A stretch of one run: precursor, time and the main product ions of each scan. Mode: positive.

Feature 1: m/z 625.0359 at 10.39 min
short (up to 10%): 477.9914
medium (10 to 50%): 623.0320	540.0068
tall (over 50%): 622.0295

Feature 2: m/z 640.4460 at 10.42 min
short (up to 10%): 638.6100	637.4825	284.8160	252.8756	251.0880	239.0978	197.0806	184.8893	163.0748	140.0679
medium (10 to 50%): 311.2928	283.2613
tall (over 50%): 640.4445

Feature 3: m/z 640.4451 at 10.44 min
short (up to 10%): 638.6177	311.2953	310.8393	284.8193	283.2643	237.1084	221.1113	197.0770	177.0865	123.0451	80.9474
tall (over 50%): 640.4462

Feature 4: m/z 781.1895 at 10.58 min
short (up to 10%): 373.1058	372.1048	361.0299	360.0315	359.0345	357.0679	356.0688	355.0727	287.0063	286.0115	284.8139	225.0431	223.0649
tall (over 50%): 781.1885

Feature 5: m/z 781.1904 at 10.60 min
short (up to 10%): 779.5513	429.0909	342.7694	329.1595	299.0635	285.0128	267.1205	225.0469	223.0631	179.0674	80.9476
medium (10 to 50%): 357.0717	355.0690
tall (over 50%): 781.1874

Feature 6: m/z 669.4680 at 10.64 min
short (up to 10%): 667.3780	337.1725	312.2995	311.2942	295.1528	284.8137	237.1036	223.0975	209.0763	195.0979	184.8912
tall (over 50%): 669.4674

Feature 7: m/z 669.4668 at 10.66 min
short (up to 10%): 446.7105	312.2936	311.2924	301.1255	297.1347	284.8100	223.0913	211.0941	165.9239	123.0446
tall (over 50%): 669.4645

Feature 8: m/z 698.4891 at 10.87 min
short (up to 10%): 696.4666	381.1852	311.2910	253.1089	242.8499	237.1122	223.0949	217.1053	197.0789	190.9035	123.0436	64.9779
tall (over 50%): 698.4873

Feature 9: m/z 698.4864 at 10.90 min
short (up to 10%): 696.5833	297.1285	251.1266	190.9048	181.0833	140.0712	123.0406	80.9469
tall (over 50%): 698.4883

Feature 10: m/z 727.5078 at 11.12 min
short (up to 10%): 725.6689	725.4207	687.4402	686.4370	443.3505	421.1839	329.1585	295.1576	237.1082	197.0775	179.1046	123.0420
medium (10 to 50%): 685.4363
tall (over 50%): 727.5096

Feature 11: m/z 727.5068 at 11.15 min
short (up to 10%): 725.6776	686.4356	685.4375	383.2065	333.2039	309.1709	293.1353	275.1604	197.0730	181.0842	179.0683	177.0882	107.9673
tall (over 50%): 727.5070

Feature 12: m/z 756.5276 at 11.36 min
short (up to 10%): 453.2155	381.1148	325.1641	295.1473	221.1148	216.9198	211.0956	197.0819	195.1014	184.8884	137.0586	125.0228	123.0390
tall (over 50%): 756.5286

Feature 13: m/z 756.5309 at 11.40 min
short (up to 10%): 753.6633	753.5189	281.1363	209.0818	189.0486	139.0755	123.0420
tall (over 50%): 756.5290

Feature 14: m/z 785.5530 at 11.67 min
short (up to 10%): 782.7916	782.5494	369.1944	311.1473	295.1472	209.0795	184.8933	158.9647	123.0411
medium (10 to 50%): 783.8691	783.5366	782.2935	781.7844
tall (over 50%): 785.5502

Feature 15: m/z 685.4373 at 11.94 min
tall (over 50%): 685.4376

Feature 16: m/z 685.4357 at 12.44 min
short (up to 10%): 683.4408	683.4081	683.3135	498.3347	267.1193	255.1238	237.1068	226.9528	197.0874	189.0483	137.0536	123.0417
tall (over 50%): 685.4366

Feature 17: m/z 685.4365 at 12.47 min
short (up to 10%): 683.4329	683.3296	682.3406	409.1823	381.1905	369.1821	323.1512	268.1268	237.1116	226.9540	223.0945	197.0781	123.0448
tall (over 50%): 685.4348

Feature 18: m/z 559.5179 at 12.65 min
short (up to 10%): 557.4983	421.2344	295.1154	267.1165	239.1306	226.9502	211.0915	205.0417	197.0795	181.0833	158.9667	123.0391	121.0632
tall (over 50%): 559.5189

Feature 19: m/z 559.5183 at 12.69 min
short (up to 10%): 557.4905	557.4357	557.3792	271.1209	253.1033	251.1254	216.9259	197.0762	193.0889	179.0695	165.0518
medium (10 to 50%): 226.9497	123.0437
tall (over 50%): 559.5171

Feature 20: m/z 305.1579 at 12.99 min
short (up to 10%): 303.1859	212.2384	185.0539	167.9930
medium (10 to 50%): 303.1436
tall (over 50%): 305.1568

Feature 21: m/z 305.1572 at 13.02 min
short (up to 10%): 249.1109
medium (10 to 50%): 303.1414
tall (over 50%): 305.1577

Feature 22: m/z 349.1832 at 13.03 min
short (up to 10%): 293.1332	291.1480	163.0710
medium (10 to 50%): 347.1696
tall (over 50%): 349.1826

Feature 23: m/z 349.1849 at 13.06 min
short (up to 10%): 347.2192	293.1375	291.1545	237.1122	235.0929	193.0851	123.0415	80.9463
medium (10 to 50%): 347.1707
tall (over 50%): 349.1844

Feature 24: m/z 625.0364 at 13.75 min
short (up to 10%): 477.9898
medium (10 to 50%): 623.0313	540.0063
tall (over 50%): 622.0292

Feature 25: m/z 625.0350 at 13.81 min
short (up to 10%): 477.9905
medium (10 to 50%): 623.0314	540.0058
tall (over 50%): 622.0283

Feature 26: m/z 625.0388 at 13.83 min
short (up to 10%): 477.9895
medium (10 to 50%): 623.0320	540.0061
tall (over 50%): 622.0287

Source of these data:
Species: Homo sapiens
Instrument: maXis
Study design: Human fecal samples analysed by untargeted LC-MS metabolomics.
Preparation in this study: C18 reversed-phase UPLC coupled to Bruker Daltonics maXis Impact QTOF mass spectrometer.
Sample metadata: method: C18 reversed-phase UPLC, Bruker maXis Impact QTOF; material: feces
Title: ONR - Human- QTOF
Accession: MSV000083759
